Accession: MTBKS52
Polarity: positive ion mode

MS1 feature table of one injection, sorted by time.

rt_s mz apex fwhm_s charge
919 544.482 1.5e1 6 -
919 663.655 1.4e1 5 -
919 688.670 1.3e1 4 -
919 569.212 8.1e0 4 -
920 101.071 5.1e1 5 -
920 101.011 3.5e1 36 -
920 650.654 2.2e1 5 -
920 273.170 8.4e0 4 -
920 673.643 9.1e0 7 -
921 508.500 2.1e1 5 -
921 530.478 1.3e1 6 -
921 504.458 1.2e1 3 -
921 603.583 1.0e1 4 -
921 146.983 3.6e1 4 -
921 114.018 2.7e1 29 -
921 102.130 2.0e1 7 -
921 494.811 1.5e1 4 -
921 716.716 8.9e0 4 -
922 113.516 1.5e1 6 -
922 534.513 2.4e1 8 -
922 496.492 2.2e1 3 -
922 600.549 1.8e1 6 -
922 537.514 1.7e1 5 -
922 185.992 9.6e0 6 -
923 165.996 3.9e1 12 -
923 550.549 3.7e1 6 -
923 105.957 1.3e1 3 -
923 142.995 2.7e1 10 -
924 538.531 4.5e1 5 -
924 138.979 2.5e1 5 -
924 582.585 2.4e1 4 -
924 622.636 2.4e1 5 -
924 604.589 2.3e1 4 -
924 591.565 2.2e1 3 -
924 482.481 1.9e1 11 -
924 337.274 1.9e1 4 -
924 621.624 1.8e1 10 -
924 565.546 1.6e1 7 -
924 467.297 2.4e1 3 -
925 485.294 2.2e1 9 -
